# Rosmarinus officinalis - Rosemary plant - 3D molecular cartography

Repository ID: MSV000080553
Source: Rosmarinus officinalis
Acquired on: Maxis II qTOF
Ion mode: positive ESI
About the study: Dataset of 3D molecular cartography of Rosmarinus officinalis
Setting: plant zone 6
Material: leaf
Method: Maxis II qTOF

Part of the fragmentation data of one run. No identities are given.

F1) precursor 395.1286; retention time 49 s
232.068:0.94,
313.268:0.21,
331.231:0.69,
344.133:0.76,
354.383:0.89,
365.992:1.00

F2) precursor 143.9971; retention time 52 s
71.095:0.23,
84.960:0.13,
97.989:0.16,
98.054:0.05,
121.004:0.16,
125.985:1.00,
143.995:0.31

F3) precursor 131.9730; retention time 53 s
108.910:0.20,
113.964:1.00,
120.024:0.31,
122.018:0.31,
131.972:0.27

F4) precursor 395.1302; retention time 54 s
185.048:0.05,
232.074:0.28,
233.071:0.20,
294.934:0.26,
395.129:1.00

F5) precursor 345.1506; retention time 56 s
116.110:0.17,
121.065:0.13,
149.001:0.17,
240.071:0.17,
288.811:0.09,
345.151:1.00

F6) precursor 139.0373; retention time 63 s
75.953:0.05,
84.956:0.05,
111.043:0.58,
111.151:0.02,
121.026:0.02,
122.018:0.06,
134.023:0.12,
137.026:0.04,
139.038:1.00

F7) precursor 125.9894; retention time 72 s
84.959:1.00,
102.972:0.19,
108.042:0.15

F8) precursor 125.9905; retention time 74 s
84.959:1.00,
92.027:0.13,
102.916:0.17,
102.971:0.23

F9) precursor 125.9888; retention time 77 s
72.292:0.10,
84.959:1.00,
85.218:0.04,
92.413:0.07

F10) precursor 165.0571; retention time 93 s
72.029:0.09,
119.046:0.31,
137.059:0.05,
147.043:1.00,
165.060:0.23

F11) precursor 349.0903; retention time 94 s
187.033:1.00

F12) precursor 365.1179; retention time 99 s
167.031:0.71,
191.037:0.80,
283.083:0.88,
301.147:1.00,
303.130:0.57

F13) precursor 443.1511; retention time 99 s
222.929:0.32,
244.971:0.19,
343.106:0.20,
443.149:1.00

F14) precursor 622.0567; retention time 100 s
242.006:0.73,
246.916:1.00,
248.923:0.73,
250.979:0.66,
270.921:0.38,
271.006:0.12,
287.967:0.12,
291.938:0.51,
316.928:0.32,
331.945:0.31,
351.959:0.22,
353.950:0.60,
430.911:0.41,
540.007:0.99,
618.203:0.58

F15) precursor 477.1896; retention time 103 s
284.332:0.17,
345.152:0.11,
477.189:1.00

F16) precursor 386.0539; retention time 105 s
147.039:0.18,
181.019:0.28,
183.010:0.16,
187.033:0.30,
205.060:0.16,
209.048:0.16,
252.999:0.20,
265.070:0.16,
283.081:0.65,
301.094:0.43,
307.120:0.17,
327.033:0.25,
363.048:1.00,
381.041:0.14,
381.138:0.05

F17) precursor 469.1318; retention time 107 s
163.039:0.12,
334.939:0.10,
469.134:1.00

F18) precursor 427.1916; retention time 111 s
241.073:0.12,
381.054:0.09,
427.192:1.00

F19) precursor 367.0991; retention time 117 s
227.125:0.12,
363.452:0.07,
367.098:1.00

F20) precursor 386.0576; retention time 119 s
161.022:0.07,
161.040:0.03,
173.029:0.09,
187.041:0.15,
201.023:0.10,
205.048:0.13,
219.037:0.06,
221.001:0.08,
221.078:0.10,
223.030:0.08,
223.063:0.33,
247.061:0.13,
265.071:0.58,
268.231:0.05,
283.084:0.76,
283.163:0.08,
288.139:0.03,
301.102:0.28,
363.041:0.39,
365.042:0.06,
381.052:1.00,
386.056:0.07

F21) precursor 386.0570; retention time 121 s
109.101:0.09,
145.052:0.14,
145.069:0.06,
148.051:0.06,
205.051:0.08,
206.129:0.09,
221.013:0.08,
223.069:0.08,
241.070:0.08,
247.070:0.06,
252.900:0.12,
265.078:0.20,
283.083:1.00,
283.237:0.09,
292.910:0.10,
301.095:0.29,
363.043:0.55,
381.050:0.53

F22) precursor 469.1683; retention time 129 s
232.068:0.08,
255.093:0.13,
380.335:0.11,
438.138:0.03,
439.125:0.10,
462.952:0.07,
469.172:1.00

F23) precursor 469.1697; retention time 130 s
141.058:0.45,
241.088:0.75,
259.077:1.00,
451.133:0.59

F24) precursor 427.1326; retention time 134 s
145.086:0.05,
161.090:0.03,
205.062:0.24,
219.025:0.09,
247.129:0.22,
308.012:0.14,
367.103:0.20,
370.065:0.07,
427.134:1.00

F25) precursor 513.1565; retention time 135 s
247.132:0.07,
271.035:0.05,
331.097:0.14,
371.075:0.06,
427.192:0.10,
513.161:1.00

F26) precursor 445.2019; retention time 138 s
234.865:0.06,
259.078:0.30,
260.102:0.02,
387.163:0.19,
442.074:0.03,
445.202:1.00

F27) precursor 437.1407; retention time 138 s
85.027:1.00,
151.036:0.53,
203.072:0.74,
231.079:0.64,
342.056:0.23

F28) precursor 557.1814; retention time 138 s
163.072:0.11,
310.109:0.10,
412.156:0.09,
552.769:0.09,
557.179:1.00

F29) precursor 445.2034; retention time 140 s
147.041:0.07,
259.076:0.42,
387.166:0.33,
445.204:1.00

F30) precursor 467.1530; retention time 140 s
177.053:0.09,
217.093:0.08,
253.985:0.11,
311.111:0.07,
423.159:0.14,
464.355:0.03,
467.152:1.00
